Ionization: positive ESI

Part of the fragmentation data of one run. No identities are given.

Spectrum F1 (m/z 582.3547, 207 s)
89.0601 699
90.0624 229
133.0846 904
146.0939 184
149.0945 162
155.0965 480
165.0976 173
167.0727 173
177.1127 999
199.1268 434
209.0826 166
210.1150 173
221.1368 872
265.1617 229
276.1430 198
301.0730 159
309.1919 272
339.0990 222
365.1870 159
367.2065 194
579.3288 445
580.3509 462

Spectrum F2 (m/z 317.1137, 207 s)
98.9752 178
100.0240 126
107.0484 815
148.0847 117
177.0086 137
182.9968 286
185.0370 625
189.0064 126
191.0049 129
194.0426 260
201.0087 129
207.0179 149
219.0172 479
249.0238 169
251.0951 155
260.1045 158
267.0927 210
272.2114 117
283.1678 158
291.0570 120
315.1753 301
317.1165 999

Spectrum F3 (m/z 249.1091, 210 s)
133.0473 16
135.0456 32
149.0464 24
149.0978 20
150.0564 23
161.0596 21
171.0645 26
181.0757 30
182.0058 21
189.1274 18
201.0465 29
217.1153 22
218.0893 27
227.1151 41
233.0828 23
236.1119 27
247.0732 51
249.1106 999

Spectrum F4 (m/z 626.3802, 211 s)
87.0430 27
89.0586 97
102.0676 36
133.0866 126
177.1109 153
178.1149 36
199.1237 60
221.1374 36
243.1510 65
247.9290 30
265.1552 39
290.9381 28
309.9552 29
393.9712 29
400.1986 39
456.9948 27
540.0166 27
541.0155 77
622.0399 39
623.0329 999
623.3329 37
624.0367 244

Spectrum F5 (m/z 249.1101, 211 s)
137.0600 77
147.1114 60
165.1251 116
173.1345 77
187.0276 88
188.0790 116
201.0773 81
203.1281 63
204.0785 84
231.1383 74
233.1905 70
249.1071 999

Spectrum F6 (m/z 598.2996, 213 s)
124.9995 43
184.0737 999
185.0748 58
321.1637 26
351.2241 22
539.3209 28
595.3409 89
596.3430 54
598.2977 614

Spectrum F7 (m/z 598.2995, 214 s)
86.0978 20
125.0009 74
184.0727 956
185.0762 51
299.1119 24
579.3346 22
595.3448 116
596.3422 53
598.2975 999

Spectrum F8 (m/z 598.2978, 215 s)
125.0017 35
184.0391 28
184.0731 999
185.0774 38
191.1031 20
299.1026 24
309.1337 26
321.1536 22
333.1405 21
351.2001 27
379.2057 24
595.3511 117
596.3364 80
598.3007 621

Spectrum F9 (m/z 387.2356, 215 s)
81.0321 33
95.0422 37
135.1178 36
169.0823 30
177.0474 31
181.1242 30
185.0853 30
189.0636 30
191.1071 37
245.0908 31
247.0914 44
257.0866 31
263.0726 31
274.1431 30
291.1567 36
299.1092 31
319.7628 34
351.2285 41
357.1318 50
369.1341 51
385.2190 134
387.2325 999

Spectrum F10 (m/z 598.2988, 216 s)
124.9992 44
167.0696 42
181.0487 54
184.0736 999
185.0774 44
197.0461 57
200.0963 44
235.1790 40
267.1637 45
283.1589 42
303.1169 41
341.1755 56
353.1984 46
381.2273 51
481.2744 52
485.1407 41
595.2707 90
595.3513 367
596.2382 45
596.3051 41
596.3562 176
598.3063 786

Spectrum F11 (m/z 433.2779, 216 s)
101.0535 18
151.0719 21
189.1128 21
192.0792 17
217.1390 21
223.1358 17
287.1442 29
310.1500 28
335.1938 20
345.2279 17
360.2330 32
377.2274 40
381.1808 25
397.1820 24
397.2182 29
401.1223 20
417.2604 19
421.2426 18
431.1548 22
431.2063 42
431.2532 58
433.2787 999

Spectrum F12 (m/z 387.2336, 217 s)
178.0280 50
186.0725 49
193.1618 45
207.1435 45
211.1243 64
239.0937 55
254.0926 59
255.1371 50
265.1416 77
269.1516 50
271.0927 45
303.0640 65
307.0926 72
318.2259 65
334.1537 45
335.3069 44
343.1341 60
351.2116 72
369.1350 60
381.2119 64
385.2029 60
387.2354 999

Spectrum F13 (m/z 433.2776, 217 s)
121.0975 19
125.0971 12
151.0748 13
171.0994 12
175.1062 12
225.1089 14
227.1255 18
243.1180 18
257.1562 12
264.1033 10
319.1527 12
353.2112 13
354.2847 11
375.2071 11
399.2497 12
413.2106 19
413.2612 11
414.1880 15
415.2087 12
431.1624 19
431.2344 35
433.2768 999

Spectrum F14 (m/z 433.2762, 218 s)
137.0927 24
143.0992 27
143.1127 25
175.0737 32
203.1414 24
205.0820 28
235.0919 33
263.1902 24
267.0861 34
267.1604 34
307.1873 27
309.1287 25
321.1344 25
327.1359 30
335.1835 34
355.1097 31
376.6871 29
415.1650 25
417.2650 30
431.2120 116
431.2640 101
433.2752 999

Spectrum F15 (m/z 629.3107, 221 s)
149.0596 68
181.0399 62
197.0581 72
209.0775 132
211.0727 89
219.0798 80
223.0719 200
225.0917 98
237.0898 240
238.1002 65
251.1089 170
252.1111 92
253.1214 62
261.1254 89
279.1382 999
280.1376 196
297.1482 978
298.1543 141
307.1173 61
315.1501 126
611.3159 64
627.3364 147

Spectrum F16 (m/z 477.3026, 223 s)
123.0810 74
139.1133 60
147.1143 79
171.1197 66
187.1560 65
193.1231 65
207.0952 78
226.1003 65
249.1488 100
251.1635 557
252.1611 133
291.1176 62
368.1018 58
397.1490 58
439.2243 63
441.2964 66
442.1129 60
457.2419 94
468.7485 63
474.2178 68
475.2568 198
477.3029 999

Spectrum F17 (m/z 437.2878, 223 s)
123.0766 41
133.0891 61
143.1061 52
173.0117 46
177.0884 47
194.1010 46
195.1009 45
228.1053 41
231.1271 47
279.1566 41
280.1421 43
292.1726 46
296.1628 51
309.2088 46
377.2157 69
403.2577 54
418.2772 54
419.2808 48
435.1689 67
435.2366 828
435.2654 516
437.2850 999

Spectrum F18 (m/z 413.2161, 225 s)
89.0588 50
99.0428 50
149.0954 67
165.0897 44
169.0835 38
183.1359 37
195.0272 33
209.1566 66
211.1321 34
257.1348 39
267.1249 39
277.2256 41
307.1691 37
359.2201 55
361.2282 54
377.2338 78
379.2473 38
393.1904 51
393.2486 42
411.2007 49
411.2495 79
413.2128 999

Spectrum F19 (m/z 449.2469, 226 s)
99.0415 91
123.0758 90
125.0939 66
175.1123 85
185.0795 91
231.0900 90
240.9872 74
245.1366 80
251.1257 107
251.1634 83
333.1701 101
333.2015 67
335.1812 90
389.2378 64
391.2106 71
393.2187 164
417.2738 64
431.2152 79
432.2341 71
433.2684 109
447.2384 486
449.2497 999

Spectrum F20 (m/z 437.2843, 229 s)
111.0791 21
125.0558 24
165.0897 28
208.1036 21
237.0510 23
237.1061 22
289.1468 32
295.0876 23
309.1642 29
310.1466 22
316.1327 29
337.0167 22
337.1670 23
377.2268 33
383.2429 24
387.1995 23
419.1695 30
419.2701 100
421.0149 27
434.7464 22
435.2397 425
437.2865 999

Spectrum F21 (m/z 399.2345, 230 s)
133.0981 86
147.0734 63
167.1065 52
171.0978 62
183.0968 62
199.1129 51
205.0991 62
209.1266 83
211.0601 48
230.1322 63
239.9446 63
243.1573 69
263.0773 54
305.1132 46
343.2136 66
347.2189 74
361.2322 77
379.1795 85
395.1997 57
397.1802 140
397.2379 120
399.2376 999

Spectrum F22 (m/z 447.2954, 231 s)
85.0634 19
171.1000 33
173.1055 24
192.1024 19
199.1511 19
227.1263 28
245.0603 37
263.0770 45
317.1386 20
319.1509 21
393.2526 29
411.2643 30
412.2761 34
415.1568 45
427.1852 23
430.2594 22
431.2411 26
431.2651 34
445.2254 60
445.2597 18
445.3390 20
447.2910 999

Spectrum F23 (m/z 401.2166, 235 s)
83.0852 102
85.0672 58
86.0956 55
111.0790 52
131.0923 61
137.0948 62
153.0906 73
181.0506 46
189.1048 102
201.1251 56
205.0640 52
213.1055 61
217.1417 55
227.1274 134
240.1309 64
306.6809 49
339.1754 53
347.2194 62
363.2538 61
383.2076 56
399.2882 49
401.2167 999

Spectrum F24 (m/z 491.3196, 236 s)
108.0854 33
116.0676 30
125.0972 33
165.0241 31
179.0737 35
191.1005 38
209.0997 32
222.1071 32
227.1282 32
239.1313 43
243.1284 50
252.1384 30
265.1386 35
266.1379 47
289.0999 31
325.1386 37
333.1630 44
343.8233 35
347.1791 47
488.2431 36
489.2445 198
491.3194 999

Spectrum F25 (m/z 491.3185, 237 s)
105.0695 18
139.0485 17
167.1079 20
205.1219 21
214.1121 17
221.1013 19
225.1441 16
228.0967 17
271.1416 16
321.1935 17
355.1636 21
391.2160 21
418.2254 17
428.2173 18
448.1691 16
461.2124 18
463.1854 18
474.2312 20
475.3196 19
488.2498 33
489.2472 91
491.3182 999

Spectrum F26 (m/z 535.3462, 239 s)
145.0983 40
149.0921 47
163.1109 41
165.0939 50
167.1068 68
171.0968 40
183.1019 58
218.1229 40
247.1314 53
249.1839 43
290.1396 42
335.1769 51
342.2260 40
379.2126 40
383.1468 46
391.2105 47
516.2252 40
519.3295 53
533.1855 40
533.2772 257
533.3773 42
535.3383 999

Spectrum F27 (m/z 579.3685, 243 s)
164.0832 22
180.0741 25
195.0985 25
293.1772 25
295.1307 24
355.1751 22
363.2171 24
389.1506 34
443.1942 25
463.2699 42
464.2638 25
465.2793 30
523.3323 24
524.3004 23
559.3289 32
563.3389 22
569.7477 22
576.3220 46
576.3653 45
577.2139 27
577.3328 382
579.3652 999

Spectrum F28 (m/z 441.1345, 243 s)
83.0511 177
130.0182 170
139.1136 211
156.0140 126
158.1064 130
162.0917 174
183.0685 167
189.0198 119
268.0748 147
268.1173 372
275.1338 174
285.0183 440
287.0119 266
294.1324 119
301.0938 150
321.1539 126
423.1205 999
424.1236 170
425.1309 211
439.2284 235
439.2691 157
441.1331 334

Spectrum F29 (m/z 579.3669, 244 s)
120.0768 29
125.0940 45
139.0764 32
167.0296 29
181.1286 37
267.1566 47
295.1304 57
297.1337 35
361.1709 29
377.2143 49
391.2160 29
405.2068 30
463.2624 67
465.2794 81
469.3159 37
522.2353 31
541.2692 35
559.3232 56
563.3549 41
576.3224 63
577.3327 336
579.3647 999

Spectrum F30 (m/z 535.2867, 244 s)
99.0462 134
143.1096 86
205.0780 88
207.0936 75
249.1485 73
291.1396 86
309.1813 105
319.1525 82
335.1805 159
337.1586 73
361.2002 75
417.2391 80
419.1806 80
419.2500 151
433.2241 73
465.2770 75
501.3177 75
503.2414 96
515.2596 88
517.3104 224
518.2883 96
533.3066 999

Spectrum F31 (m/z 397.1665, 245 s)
121.1000 166
123.0775 146
135.0770 156
159.1174 163
175.0360 433
179.1067 169
183.1173 135
189.0934 176
197.1381 146
245.1223 999
246.1207 190
251.2137 132
261.1900 139
359.1855 156
376.1170 139
377.2267 146
377.2660 234
378.1985 135
378.2611 264
379.2566 169
395.2007 298
397.1688 884

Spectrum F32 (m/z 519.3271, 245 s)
109.1087 123
127.0708 114
133.0288 111
149.0595 98
165.1306 161
167.0665 101
251.1408 108
293.1677 117
307.1524 136
321.1627 101
331.1449 224
357.1028 101
372.2081 108
393.1112 101
422.1999 111
423.1935 114
447.3034 145
499.2439 177
499.3224 111
517.2712 658
517.3184 585
519.3234 999

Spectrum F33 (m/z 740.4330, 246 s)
115.0526 80
181.0416 65
184.0730 999
185.0760 230
198.0718 93
252.1344 70
321.1722 70
351.1705 110
381.1801 78
385.2538 91
409.1761 89
411.1637 80
415.6655 82
433.2148 97
435.2309 74
455.0860 80
622.3267 110
737.2297 67
737.3881 82
737.4366 105
738.4691 164
740.4248 567

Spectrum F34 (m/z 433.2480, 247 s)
97.1007 88
125.0936 192
126.0969 21
135.0795 41
137.0955 25
143.1021 41
171.1025 146
189.1115 194
190.1168 30
227.1265 514
228.1335 54
245.1382 999
246.1414 75
369.2346 24
397.2233 130
397.2720 22
398.2242 39
415.2340 329
416.2456 47
417.2279 23
417.2536 23
431.2364 102

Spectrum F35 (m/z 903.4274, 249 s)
112.9896 77
209.0465 116
227.0580 302
234.1484 75
237.0786 79
245.0739 79
263.0795 245
301.0969 300
319.1062 134
455.2292 221
471.1909 999
472.1969 171
473.1859 94
477.2081 125
477.2498 79
520.2800 99
563.3546 99
639.1016 75
705.3411 79
734.9136 96
901.4720 85
903.4376 199

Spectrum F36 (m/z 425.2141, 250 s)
101.0606 67
147.0803 63
156.0090 65
191.1057 59
201.0671 61
202.0810 57
216.0748 81
223.1287 57
247.1015 61
251.1150 83
253.1044 73
254.1273 61
257.1518 71
267.1227 99
287.0108 79
389.2471 63
409.2390 75
413.6897 59
423.1042 63
423.1388 67
423.2286 193
425.2157 999

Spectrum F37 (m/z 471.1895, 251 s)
107.0856 81
111.0797 106
139.0700 104
163.1154 139
225.0632 96
227.0599 122
227.1244 91
245.0707 278
260.1049 73
263.0838 160
281.1084 87
301.0934 189
319.1032 122
406.7335 71
437.2737 125
455.2283 129
468.2278 85
468.2621 102
468.2963 102
469.2021 83
469.2411 177
471.1891 999

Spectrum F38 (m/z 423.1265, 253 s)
83.0501 405
127.1081 172
128.0884 178
133.1135 189
139.1069 566
140.1139 200
156.0102 461
175.0400 211
178.1085 200
235.1445 178
285.0193 955
286.0192 300
287.0213 289
295.1488 178
323.6712 183
385.2433 239
387.2216 261
403.2404 211
405.2314 216
409.2267 194
421.2571 999
423.1225 999

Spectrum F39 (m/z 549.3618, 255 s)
149.0991 21
155.1016 24
163.0738 21
184.0702 45
208.1078 19
213.1243 20
249.1457 23
309.1638 21
317.1717 25
325.1646 28
335.1742 28
349.1887 22
360.1967 24
415.1099 20
420.1475 20
535.3015 29
546.3015 30
547.2412 20
547.2863 111
547.3264 86
547.3639 70
549.3613 999

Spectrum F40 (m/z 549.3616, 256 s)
104.1044 13
113.0588 14
123.0803 15
143.0828 15
184.0724 31
185.0772 12
193.1076 12
223.1312 13
249.1472 13
309.1692 17
319.1941 13
335.1801 31
359.1454 15
389.2261 16
433.2255 19
469.2944 15
497.1970 15
529.2729 13
546.2780 15
547.2872 69
547.3268 59
549.3583 999

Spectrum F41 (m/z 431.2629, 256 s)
123.0470 53
125.0910 33
165.0862 25
165.1228 25
167.1036 23
171.1007 36
174.0277 22
209.1397 37
211.0779 23
227.1248 24
229.1199 35
343.1749 34
371.2363 30
373.2137 22
392.2068 30
397.2109 23
413.2101 22
417.2665 27
429.1805 38
429.2206 55
429.2591 43
431.2611 999

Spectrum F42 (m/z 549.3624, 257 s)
139.0738 21
143.1048 23
184.0767 19
213.1087 22
249.1427 20
251.1257 20
265.1425 19
279.1465 28
283.1473 19
291.2104 18
333.1668 18
335.1872 40
349.1660 19
349.1931 32
431.2288 20
471.1025 18
530.3549 18
535.3052 19
547.2862 142
547.3268 116
547.3545 113
549.3609 999

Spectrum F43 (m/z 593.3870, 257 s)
121.1016 27
143.1044 27
160.9566 23
203.1083 26
215.1779 25
221.1064 27
267.1197 52
267.1535 47
287.1950 22
345.1987 23
351.2023 30
377.1812 23
389.2292 34
400.2426 29
435.2310 26
493.2496 37
537.3411 22
572.3170 22
590.3911 30
591.3114 146
591.3497 131
593.3843 999

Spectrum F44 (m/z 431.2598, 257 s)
95.0809 29
123.0799 28
165.1322 31
213.1125 30
217.0960 35
227.1269 46
245.1367 53
249.1540 41
268.1665 44
269.1577 28
275.1958 34
288.1550 30
302.0592 34
319.6874 29
350.2019 32
355.1548 32
380.7186 30
381.6897 31
386.2379 39
429.1863 33
429.2457 31
431.2597 999

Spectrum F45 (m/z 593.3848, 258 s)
143.1078 21
145.1169 20
165.0891 24
167.0575 20
206.1282 26
209.1433 23
227.1245 39
245.1385 37
249.1468 37
325.2083 32
364.1997 30
377.2289 30
379.2098 22
423.2277 23
479.2699 31
539.3436 21
573.3036 29
577.3325 23
590.3942 30
591.2696 40
591.3127 158
593.3860 999

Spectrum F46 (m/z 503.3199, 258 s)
109.0676 78
141.0888 53
171.0994 56
177.0903 53
179.1024 47
183.0799 50
215.1118 49
217.1184 50
247.0877 59
285.1337 45
317.1630 52
343.2248 56
363.1385 52
443.2131 61
465.2363 46
467.3105 53
468.2180 52
483.2567 95
486.2692 70
501.2815 193
501.3231 49
503.3172 999

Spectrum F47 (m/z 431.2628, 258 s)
95.0520 48
96.0515 48
124.0409 54
165.0852 48
175.0779 70
207.1332 50
212.0524 50
227.1293 71
231.1257 52
233.1178 130
245.1447 70
259.1399 62
265.1665 52
279.1188 55
297.1578 77
307.2315 54
382.2135 48
411.2380 89
415.2092 54
429.2104 52
429.2478 87
431.2592 999

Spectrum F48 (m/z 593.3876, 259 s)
119.0865 54
125.0971 41
153.0882 33
213.1131 38
227.1241 44
297.1703 33
350.1631 35
351.2144 40
353.1890 41
362.1687 36
379.2049 33
380.1980 31
385.1877 35
423.1936 32
517.3218 34
573.3415 43
577.3353 34
590.3019 37
590.3688 36
591.2272 54
591.3212 165
593.3873 999

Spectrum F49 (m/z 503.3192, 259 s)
123.0809 57
151.1148 50
207.0972 60
209.1198 60
209.1576 50
225.1531 49
235.1006 47
245.1491 49
249.1469 124
403.2627 61
407.2496 73
415.6892 51
465.2097 50
465.2975 50
466.2779 59
483.2547 49
487.2817 49
488.2002 63
500.2459 50
501.2068 49
501.2973 113
503.3203 999

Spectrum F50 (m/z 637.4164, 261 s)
133.0617 42
161.0628 42
161.1042 75
165.1039 43
183.1058 59
187.0604 46
247.9186 59
265.1519 49
295.2069 40
315.0436 42
347.1722 45
383.1996 57
429.2753 53
465.2484 46
577.3367 43
589.3745 48
621.3034 64
621.3952 46
634.3777 62
635.3250 164
635.3791 267
637.4108 999

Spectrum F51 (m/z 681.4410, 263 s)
95.0848 76
165.0975 45
203.1474 45
219.1386 43
249.1523 42
261.0441 49
317.1638 58
349.1821 45
367.1912 54
371.2297 62
505.6847 51
562.1337 50
639.3032 45
662.3723 65
678.0668 61
678.4060 97
679.3320 93
679.3737 95
679.4341 55
679.6371 45
679.8641 45
681.4433 999

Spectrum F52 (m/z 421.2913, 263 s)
117.0702 75
123.0428 105
127.1069 72
131.1126 75
149.0931 77
169.0872 64
183.1371 68
229.1361 94
231.1283 66
233.1299 70
258.1155 66
260.1216 75
285.1673 61
297.1059 70
303.1666 114
334.1372 77
363.1762 68
401.2723 61
404.2274 79
419.2421 608
419.2760 505
421.2936 999

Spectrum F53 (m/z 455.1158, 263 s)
130.0153 212
139.0730 112
156.0103 546
157.0145 129
167.1081 94
229.1628 88
231.1173 98
278.1370 121
282.0992 262
284.0904 129
285.0206 999
286.0214 121
287.0187 210
300.1122 143
326.1017 147
382.2130 92
421.2075 131
435.2703 88
439.2478 92
452.2658 163
453.2430 443
455.1108 509

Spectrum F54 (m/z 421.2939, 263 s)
102.0915 51
135.1195 51
148.0660 50
155.0739 43
165.1230 46
167.0766 61
171.0627 53
181.1258 56
183.1238 43
193.0469 50
209.1189 67
227.0961 51
231.1044 63
232.1003 61
265.1309 55
289.1602 48
374.6701 60
401.2386 61
403.0844 56
419.2370 999
419.2787 507
421.2893 753

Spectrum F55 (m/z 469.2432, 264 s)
97.1053 171
126.1028 109
133.1014 103
135.1185 87
149.1013 98
151.0745 93
167.0757 109
187.1132 95
189.1072 90
207.0945 103
228.1207 87
253.1169 101
271.1606 98
277.0241 87
283.1433 90
293.1802 114
449.2791 120
451.2685 169
466.2759 169
467.2291 180
467.2682 234
469.2390 999

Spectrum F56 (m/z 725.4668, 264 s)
81.0699 80
120.0757 77
175.1121 99
193.1213 102
267.1526 99
271.1937 82
325.2017 87
326.1273 87
331.1983 90
337.1870 82
387.1877 80
398.1917 92
423.1623 80
447.2148 102
447.2670 102
452.2158 82
512.3303 80
524.3320 123
609.2549 80
722.3851 111
723.4363 143
725.4659 999

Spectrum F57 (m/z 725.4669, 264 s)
127.0094 50
155.1456 48
167.1066 59
184.0702 103
209.0653 43
219.1340 42
257.1848 42
339.2625 45
351.2193 45
388.1939 58
401.2467 43
406.2904 41
411.2170 60
692.8566 46
704.3441 48
711.2604 43
722.3708 55
722.4352 63
723.3365 48
723.3835 113
723.4595 92
725.4681 999

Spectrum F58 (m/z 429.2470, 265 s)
81.0697 72
95.0478 77
123.0824 72
125.0922 70
174.0747 87
175.0989 70
184.0723 77
189.1138 77
194.0320 77
223.1271 109
276.2065 77
291.2014 75
331.2253 75
387.2348 87
395.2247 94
395.2809 109
411.2346 89
413.2512 113
427.1615 87
427.2385 138
427.3116 82
429.2458 999

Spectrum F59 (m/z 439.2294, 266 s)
95.0844 22
151.0631 27
153.0906 23
165.1260 29
209.1200 21
227.1297 49
228.1192 21
246.1456 25
249.1457 31
251.1290 27
259.1520 22
276.1529 22
277.2187 21
294.1158 29
312.1254 37
403.2408 29
419.2387 23
436.2735 74
437.2075 53
437.2506 111
437.2759 110
439.2293 999

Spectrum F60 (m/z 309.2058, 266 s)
95.0520 85
107.0487 77
107.0859 111
109.0632 60
121.0993 152
123.0412 75
135.0838 73
143.0040 85
147.0441 82
149.0603 70
167.1015 63
169.0146 65
171.1092 60
172.0021 82
195.7873 70
197.1327 85
245.1505 65
287.1542 80
291.1986 167
307.1559 63
307.2032 138
309.2020 999

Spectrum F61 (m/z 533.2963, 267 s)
83.0861 313
99.0475 265
125.0932 231
150.0531 238
179.0630 238
179.9561 313
199.0934 340
213.1131 326
227.1289 931
231.1204 285
275.1600 306
377.2062 251
393.2213 279
418.2384 251
419.2437 374
463.3622 258
477.2781 367
477.3188 313
497.2803 333
516.3050 380
522.3357 272
531.2871 999

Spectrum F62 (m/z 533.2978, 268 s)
125.0954 222
205.1189 166
245.1408 251
255.1738 180
317.2079 155
322.1613 162
345.1940 169
374.1758 169
375.1861 205
419.2396 229
449.2554 159
473.2410 229
478.2901 152
485.7299 191
513.2716 205
515.2894 417
517.3116 431
530.2792 173
530.3168 201
531.2372 219
531.2932 999
531.3526 342

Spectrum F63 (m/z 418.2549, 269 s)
97.1017 154
99.0450 144
149.0941 119
189.1176 245
215.1018 133
217.0659 140
224.1062 119
227.1283 859
228.1283 189
229.1458 294
237.1153 168
245.1414 119
246.1413 221
247.0935 123
296.1681 172
297.6876 119
333.1676 249
382.2729 133
398.2161 123
399.2395 999
400.2375 291
401.2502 193
